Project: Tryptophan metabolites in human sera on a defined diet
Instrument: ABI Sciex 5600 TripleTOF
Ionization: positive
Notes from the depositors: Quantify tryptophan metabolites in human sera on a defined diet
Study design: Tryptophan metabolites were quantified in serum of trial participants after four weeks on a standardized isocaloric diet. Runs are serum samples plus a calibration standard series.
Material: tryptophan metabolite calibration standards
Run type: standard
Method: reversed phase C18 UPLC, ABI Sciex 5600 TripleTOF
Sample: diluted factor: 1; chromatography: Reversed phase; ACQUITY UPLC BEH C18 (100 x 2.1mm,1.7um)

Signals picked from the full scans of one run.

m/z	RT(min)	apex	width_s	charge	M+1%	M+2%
243.996	4.60	9.4e1	23	-	-	-
174.097	4.60	8.5e1	18	-	-	-
144.973	4.60	7.7e1	37	-	-	-
119.098	4.60	7.0e1	67	-	-	-
137.978	4.60	5.9e1	39	-	-	-
162.990	4.64	6.8e1	18	-	-	-
77.946	4.64	5.3e1	92	-	-	-
234.118	4.68	1.3e2	32	-	-	-
155.124	4.68	7.8e1	64	-	-	-
158.482	4.68	7.7e1	11	-	-	-
157.099	4.68	7.4e1	25	-	-	-
201.033	4.68	7.0e1	9	-	-	-
188.111	4.68	4.7e1	23	-	-	-
132.014	4.72	7.4e1	23	-	-	-
75.049	4.72	5.5e1	25	-	-	-
192.972	4.76	1.5e2	11	-	-	-
155.018	4.76	1.4e2	21	-	-	-
185.945	4.76	1.3e2	21	-	-	-
147.058	4.76	1.1e2	11	-	-	-
242.917	4.76	9.9e1	14	-	-	-
165.112	4.76	9.3e1	16	-	-	-
230.917	4.76	9.0e1	14	-	-	-
115.086	4.76	8.9e1	21	-	-	-
123.091	4.76	8.3e1	53	-	-	-
185.142	4.76	8.1e1	18	-	-	-
221.178	4.76	7.1e1	18	-	-	-
184.982	4.76	5.1e1	34	-	-	-
235.972	4.76	4.9e1	28	-	-	-
239.117	4.79	1.4e2	55	-	-	-
125.976	4.79	1.3e2	21	-	-	-
128.085	4.79	9.7e1	39	-	-	-
160.983	4.79	9.5e1	14	-	-	-
102.021	4.79	7.8e1	101	-	-	-
133.041	4.79	7.6e1	46	-	-	-
197.934	4.79	7.5e1	30	-	-	-
260.965	4.79	6.2e1	23	-	-	-
71.054	4.79	5.0e1	23	-	-	-
80.029	4.79	4.8e1	23	-	-	-
113.069	4.79	3.3e1	14	-	-	-
91.512	4.83	1.1e2	41	-	-	-
70.996	4.87	1.6e2	32	-	-	-
100.084	4.87	1.2e2	51	-	-	-
195.142	4.87	8.7e1	12	-	-	-
81.076	4.87	8.7e1	39	-	-	-
172.117	4.87	8.1e1	53	-	-	-
81.023	4.87	6.5e1	18	-	-	-
144.999	4.87	6.4e1	16	-	-	-
191.046	4.87	5.6e1	12	-	-	-
85.001	4.91	1.5e2	30	-	-	-
226.986	4.91	5.4e1	16	-	-	-
87.931	4.95	5.3e1	39	-	-	-
139.977	4.99	1.0e2	30	-	-	-
271.296	4.99	1.0e2	46	-	-	-
127.972	4.99	9.6e1	21	-	-	-
182.102	4.99	5.8e1	21	-	-	-
189.148	4.99	5.8e1	39	-	-	-
251.196	4.99	5.7e1	30	-	-	-
187.080	5.06	1.3e2	37	-	-	-
143.096	5.06	9.1e1	25	-	-	-
355.115	5.06	7.8e1	16	-	-	-
163.093	5.06	7.6e1	25	-	-	-
327.118	5.06	7.3e1	16	-	-	-
230.129	5.06	5.3e1	16	-	-	-
258.129	5.06	5.0e1	16	-	-	-
163.129	5.06	4.9e1	48	-	-	-
179.004	5.10	1.1e2	74	-	-	-
218.953	5.10	1.1e2	32	-	-	-
260.915	5.10	1.0e2	11	-	-	-
137.078	5.10	1.0e2	62	-	-	-
121.039	5.10	1.0e2	44	-	-	-
156.118	5.10	9.8e1	67	-	-	-
143.123	5.10	8.4e1	51	-	-	-
185.136	5.10	7.5e1	11	-	-	-
131.131	5.10	7.4e1	37	-	-	-
146.095	5.10	7.3e1	39	-	-	-
166.108	5.10	5.7e1	16	-	-	-
238.964	5.10	4.8e1	21	-	-	-
172.881	5.10	3.4e1	16	-	-	-
372.147	5.14	6.6e1	21	-	-	-
213.908	5.14	4.8e1	14	-	-	-
155.097	5.18	1.9e2	25	-	-	-
186.007	5.18	1.4e2	37	-	-	-
179.126	5.18	1.3e2	18	-	-	-
104.018	5.18	1.2e2	14	-	-	-
153.077	5.18	1.1e2	14	-	-	-
180.122	5.18	9.8e1	16	-	-	-
143.951	5.18	9.8e1	18	-	-	-
122.093	5.18	9.5e1	21	-	-	-
213.948	5.18	9.1e1	62	-	-	-
86.103	5.18	9.0e1	18	-	-	-
199.134	5.18	8.2e1	37	-	-	-
135.940	5.18	7.7e1	32	-	-	-
215.914	5.18	6.9e1	39	-	-	-
208.123	5.18	6.7e1	16	-	-	-
276.944	5.18	6.7e1	30	-	-	-
185.985	5.18	6.4e1	14	-	-	-
151.091	5.18	5.7e1	46	-	-	-
132.114	5.18	4.9e1	25	-	-	-
105.080	5.18	4.8e1	32	-	-	-
129.082	5.22	2.3e2	16	-	-	-
110.970	5.22	2.1e2	55	-	-	-
279.128	5.22	2.0e2	14	-	-	-
116.981	5.22	1.1e2	16	-	-	-
169.110	5.22	1.1e2	14	-	-	-
181.109	5.22	1.1e2	21	-	-	-
94.073	5.22	1.1e2	21	-	-	-
191.126	5.22	1.0e2	30	-	-	-
141.082	5.22	9.6e1	23	-	-	-
351.347	5.22	8.3e1	16	-	-	-
115.098	5.22	8.3e1	18	-	-	-
168.085	5.22	6.4e1	34	-	-	-
53.942	5.22	6.4e1	90	-	-	-
209.114	5.22	6.3e1	12	-	-	-
219.922	5.22	6.0e1	23	-	-	-
81.059	5.22	4.6e1	18	-	-	-
121.075	5.22	4.4e1	21	-	-	-
133.961	5.22	4.4e1	18	-	-	-
223.162	5.22	4.1e1	16	-	-	-
123.127	5.22	3.6e1	14	-	-	-
243.913	5.25	2.2e2	55	-	-	-
132.078	5.25	2.2e2	14	-	-	-
132.976	5.25	2.0e2	9	-	-	-
129.065	5.25	1.6e2	23	-	-	-
113.045	5.25	1.6e2	25	-	-	-
124.052	5.25	1.6e2	21	-	-	-
236.198	5.25	1.4e2	46	-	-	-
158.021	5.25	1.2e2	14	-	-	-
93.077	5.25	1.2e2	23	-	-	-
211.125	5.25	9.7e1	18	-	-	-
465.503	5.25	8.7e1	14	-	-	-
95.057	5.25	8.5e1	23	-	-	-
190.016	5.25	7.4e1	41	-	-	-
170.100	5.25	7.0e1	18	-	-	-
136.127	5.25	6.5e1	44	-	-	-
253.941	5.25	6.4e1	18	-	-	-
88.082	5.25	5.0e1	14	-	-	-
201.111	5.29	6.2e1	14	-	-	-
70.070	5.29	4.0e1	18	-	-	-
154.104	5.37	7.9e1	18	-	-	-
150.143	5.37	7.0e1	46	-	-	-
116.080	5.37	6.7e1	23	-	-	-
68.998	5.45	1.1e2	16	-	-	-
85.001	5.45	9.8e1	23	-	-	-
197.928	5.45	9.1e1	14	-	-	-
176.998	5.45	8.1e1	14	-	-	-
200.095	5.45	7.1e1	11	-	-	-
259.924	5.45	6.6e1	18	-	-	-
123.129	5.45	4.9e1	16	-	-	-
108.054	5.45	4.4e1	25	-	-	-
135.958	5.48	2.3e2	48	-	-	-
111.972	5.48	2.1e2	21	-	-	-
139.088	5.48	1.7e2	18	-	-	-
184.905	5.48	1.7e2	37	-	-	-
138.001	5.48	1.6e2	32	-	-	-
158.098	5.48	1.6e2	14	-	-	-
172.011	5.48	1.6e2	69	-	-	-
183.126	5.48	1.3e2	14	-	-	-
139.977	5.48	1.3e2	16	-	-	-
130.098	5.48	1.2e2	25	-	-	-
189.978	5.48	1.2e2	25	-	-	-
113.118	5.48	1.1e2	14	-	-	-
111.090	5.48	9.6e1	62	-	-	-
133.042	5.48	7.7e1	16	-	-	-
157.101	5.48	7.6e1	51	-	-	-
79.006	5.48	7.0e1	23	-	-	-
75.050	5.48	3.5e1	16	-	-	-
127.974	5.52	1.1e2	30	-	-	-
384.351	5.52	9.6e1	21	-	-	-
197.146	5.52	8.7e1	18	-	-	-
192.969	5.52	7.7e1	14	-	-	-
133.963	5.52	5.4e1	28	-	-	-
137.978	5.52	4.8e1	23	-	-	-
239.117	5.60	1.9e2	30	-	-	-
196.909	5.60	1.8e2	30	-	-	-
209.964	5.60	1.6e2	16	-	-	-
341.138	5.60	1.4e2	21	-	-	-
213.912	5.60	1.1e2	14	-	-	-
301.184	5.60	1.1e2	18	-	-	-
464.499	5.60	1.0e2	14	-	-	-
169.140	5.60	1.0e2	18	-	-	-
170.136	5.60	1.0e2	18	-	-	-
223.194	5.60	9.8e1	41	-	-	-
185.946	5.60	9.7e1	25	-	-	-
213.136	5.60	8.9e1	25	-	-	-
393.346	5.60	8.8e1	16	-	-	-
258.917	5.64	2.3e2	28	-	-	-
241.913	5.64	1.4e2	69	-	-	-
163.091	5.64	1.3e2	16	-	-	-
169.106	5.64	1.2e2	30	-	-	-
257.277	5.64	1.2e2	11	-	-	-
182.982	5.64	1.1e2	16	-	-	-
234.889	5.64	1.1e2	23	-	-	-
206.108	5.64	1.1e2	25	-	-	-
224.096	5.64	1.0e2	25	-	-	-
137.109	5.64	8.7e1	23	-	-	-
206.973	5.64	8.6e1	18	-	-	-
96.669	5.64	8.4e1	37	-	-	-
253.985	5.64	8.3e1	25	-	-	-
153.143	5.64	8.1e1	14	-	-	-
184.117	5.64	7.9e1	16	-	-	-
185.136	5.64	7.6e1	21	-	-	-
221.140	5.64	6.7e1	21	-	-	-
201.911	5.64	6.5e1	30	-	-	-
178.186	5.64	6.3e1	23	-	-	-
148.992	5.64	5.4e1	18	-	-	-
371.364	5.68	1.1e2	28	-	-	-
184.982	5.68	9.9e1	51	-	-	-
139.054	5.68	9.2e1	21	-	-	-
235.128	5.68	8.0e1	16	-	-	-
172.880	5.68	7.5e1	46	-	-	-
148.950	5.68	7.5e1	21	-	-	-
235.233	5.68	6.4e1	51	-	-	-
170.115	5.68	6.3e1	23	-	-	-
243.995	5.68	6.0e1	16	-	-	-
158.021	5.68	5.6e1	16	-	-	-
86.948	5.68	4.7e1	21	-	-	-
145.067	5.71	8.4e1	18	-	-	-
355.157	5.71	7.8e1	16	-	-	-
191.090	5.71	6.8e1	14	-	-	-
199.192	5.71	6.6e1	23	-	-	-
122.093	5.71	6.3e1	16	-	-	-
198.100	5.71	6.0e1	21	-	-	-
123.090	5.71	5.8e1	16	-	-	-
105.944	5.71	4.6e1	53	-	-	-
245.914	5.75	1.7e2	14	-	-	-
128.084	5.75	1.1e2	18	-	-	-
392.337	5.75	1.1e2	21	-	-	-
193.108	5.75	1.1e2	18	-	-	-
253.937	5.75	8.9e1	34	-	-	-
202.129	5.75	5.6e1	30	-	-	-
121.077	5.75	5.1e1	37	-	-	-
166.105	5.83	1.3e2	53	-	-	-
111.127	5.83	9.0e1	48	-	-	-
223.123	5.83	7.8e1	23	-	-	-
141.105	5.83	6.9e1	12	-	-	-
258.128	5.83	5.9e1	16	-	-	-
179.088	5.87	5.4e1	12	-	-	-
187.980	5.91	9.8e1	34	-	-	-
167.096	5.91	5.5e1	18	-	-	-
171.098	5.94	1.1e2	34	-	-	-
185.113	5.94	1.1e2	51	-	-	-
153.073	5.94	1.0e2	30	-	-	-
383.344	5.94	9.3e1	44	-	-	-
105.079	5.94	6.4e1	30	-	-	-
251.194	5.94	6.1e1	30	-	-	-
74.943	5.98	7.5e1	39	-	-	-
193.106	6.02	1.6e2	53	-	-	-
229.242	6.02	1.4e2	21	-	-	-
367.350	6.02	1.4e2	21	-	-	-
336.171	6.02	1.1e2	37	-	-	-
206.046	6.02	1.1e2	76	-	-	-
179.127	6.02	9.9e1	34	-	-	-
276.942	6.02	9.5e1	48	-	-	-
279.194	6.02	9.4e1	18	-	-	-
179.003	6.02	8.4e1	21	-	-	-
123.092	6.02	6.6e1	18	-	-	-
97.072	6.02	5.1e1	16	-	-	-
96.670	6.02	4.4e1	18	-	-	-
114.066	6.06	1.0e2	48	-	-	-
187.976	6.06	8.9e1	18	-	-	-
194.140	6.10	1.8e2	60	-	-	-
85.948	6.10	1.3e2	48	-	-	-
215.997	6.10	1.3e2	62	-	-	-
160.978	6.10	1.1e2	25	-	-	-
196.933	6.10	9.8e1	62	-	-	-
119.098	6.10	9.2e1	53	-	-	-
81.943	6.10	8.9e1	48	-	-	-
157.101	6.10	8.6e1	34	-	-	-
115.098	6.10	8.6e1	44	-	-	-
195.197	6.10	7.9e1	46	-	-	-
109.075	6.10	7.7e1	48	-	-	-
197.101	6.10	7.6e1	23	-	-	-
100.120	6.10	6.6e1	30	-	-	-
87.931	6.10	5.5e1	12	-	-	-
149.921	6.10	4.7e1	25	-	-	-
172.151	6.10	4.6e1	18	-	-	-
70.070	6.10	4.6e1	28	-	-	-
181.951	6.14	2.4e2	25	-	-	-
187.081	6.14	2.3e2	21	-	-	-
300.182	6.14	2.2e2	39	-	-	-
413.319	6.14	2.2e2	14	-	-	-
173.097	6.14	2.2e2	53	-	-	-
109.111	6.14	2.2e2	44	-	-	-
176.992	6.14	2.1e2	7	-	-	-
155.020	6.14	2.0e2	16	-	-	-
203.076	6.14	2.0e2	23	-	-	-
201.030	6.14	1.9e2	18	-	-	-
145.064	6.14	1.9e2	12	-	-	-
108.090	6.14	1.9e2	30	-	-	-
242.918	6.14	1.7e2	23	-	-	-
102.962	6.14	1.6e2	18	-	-	-
165.109	6.14	1.5e2	28	-	-	-
293.892	6.14	1.5e2	14	-	-	-
351.349	6.14	1.5e2	32	-	-	-
121.113	6.14	1.5e2	14	-	-	-
144.115	6.14	1.5e2	23	-	-	-
105.965	6.14	1.4e2	25	-	-	-
131.963	6.14	1.4e2	14	-	-	-
104.080	6.14	1.3e2	16	-	-	-
327.121	6.14	1.3e2	25	-	-	-
185.005	6.14	1.3e2	51	-	-	-
146.947	6.14	1.3e2	34	-	-	-
126.067	6.14	1.3e2	25	-	-	-
186.006	6.14	1.2e2	25	-	-	-
154.982	6.14	1.1e2	53	-	-	-
116.938	6.14	1.0e2	67	-	-	-
196.122	6.14	9.8e1	14	-	-	-
195.971	6.14	9.8e1	55	-	-	-
237.941	6.14	9.0e1	28	-	-	-
223.931	6.14	8.9e1	41	-	-	-
260.916	6.14	8.8e1	21	-	-	-
118.973	6.14	8.5e1	14	-	-	-
124.051	6.14	8.2e1	23	-	-	-
133.115	6.14	8.1e1	143	-	-	-
135.094	6.14	7.7e1	25	-	-	-
53.943	6.14	7.6e1	34	-	-	-
192.969	6.14	7.5e1	18	-	-	-
126.104	6.14	7.0e1	30	-	-	-
155.125	6.14	6.8e1	21	-	-	-
127.123	6.14	6.1e1	23	-	-	-
143.004	6.14	5.1e1	28	-	-	-
70.996	6.17	1.5e2	28	-	-	-
144.080	6.17	8.4e1	32	-	-	-
125.109	6.17	6.9e1	28	-	-	-
101.950	6.21	1.8e2	32	-	-	-
107.095	6.21	1.5e2	18	-	-	-
158.018	6.21	1.4e2	39	-	-	-
137.075	6.21	1.3e2	25	-	-	-
143.095	6.21	1.2e2	23	-	-	-
223.089	6.21	1.2e2	23	-	-	-
143.949	6.21	1.1e2	34	-	-	-
253.981	6.21	9.4e1	18	-	-	-
137.109	6.21	7.4e1	18	-	-	-
146.096	6.21	6.7e1	14	-	-	-
169.115	6.21	6.0e1	16	-	-	-
116.982	6.25	1.4e2	67	-	-	-
135.057	6.25	1.1e2	34	-	-	-
123.097	6.25	1.1e2	23	-	-	-
68.998	6.25	1.0e2	44	-	-	-
209.967	6.25	9.9e1	16	-	-	-
204.067	6.25	9.4e1	16	-	-	-
131.131	6.25	7.7e1	55	-	-	-
81.023	6.25	6.0e1	28	-	-	-
88.082	6.25	4.8e1	62	-	-	-
89.067	6.25	4.0e1	23	-	-	-
95.960	6.29	7.5e1	21	-	-	-
186.132	6.29	5.9e1	30	-	-	-
195.142	6.33	1.1e2	32	-	-	-
245.885	6.33	8.5e1	39	-	-	-
115.062	6.33	6.9e1	18	-	-	-
75.049	6.33	4.7e1	69	-	-	-
52.008	6.33	4.2e1	16	-	-	-
153.106	6.37	1.6e2	30	-	-	-
119.967	6.37	1.5e2	11	-	-	-
172.117	6.37	1.1e2	44	-	-	-
207.973	6.37	1.1e2	44	-	-	-
104.964	6.37	9.5e1	62	-	-	-
111.054	6.37	9.1e1	74	-	-	-
139.976	6.37	9.1e1	18	-	-	-
128.084	6.37	8.3e1	23	-	-	-
235.233	6.37	7.4e1	28	-	-	-
190.049	6.37	7.1e1	18	-	-	-
219.053	6.37	5.6e1	16	-	-	-
96.053	6.40	1.1e2	44	-	-	-
300.178	6.40	1.1e2	16	-	-	-
235.127	6.40	8.3e1	23	-	-	-
116.081	6.40	6.2e1	21	-	-	-
137.146	6.40	5.6e1	32	-	-	-
120.093	6.44	7.0e1	18	-	-	-
413.317	6.48	9.3e1	23	-	-	-
221.181	6.48	8.5e1	16	-	-	-
327.118	6.48	7.1e1	21	-	-	-
150.143	6.48	5.9e1	25	-	-	-
230.917	6.48	4.8e1	14	-	-	-
353.362	6.56	2.1e2	21	-	-	-
91.061	6.56	1.7e2	18	-	-	-
160.977	6.56	1.2e2	14	-	-	-
215.149	6.56	1.0e2	28	-	-	-
144.997	6.56	9.3e1	28	-	-	-
217.183	6.56	9.2e1	30	-	-	-
134.083	6.56	8.5e1	28	-	-	-
260.915	6.56	8.4e1	28	-	-	-
219.924	6.56	8.3e1	18	-	-	-
244.911	6.56	8.2e1	16	-	-	-
223.933	6.56	7.7e1	16	-	-	-
217.029	6.56	6.9e1	34	-	-	-
215.917	6.56	6.8e1	18	-	-	-
172.880	6.56	5.3e1	28	-	-	-
105.945	6.56	4.4e1	23	-	-	-
209.141	6.60	1.4e2	23	-	-	-
129.965	6.60	6.9e1	44	-	-	-
166.104	6.63	9.8e1	11	-	-	-
179.091	6.67	7.3e1	28	-	-	-
154.103	6.67	7.0e1	23	-	-	-
151.091	6.67	7.0e1	48	-	-	-
185.946	6.67	6.7e1	44	-	-	-
86.948	6.75	5.8e1	21	-	-	-
195.970	6.79	7.0e1	18	-	-	-
212.908	6.86	6.6e1	18	-	-	-
135.058	6.90	1.0e2	11	-	-	-
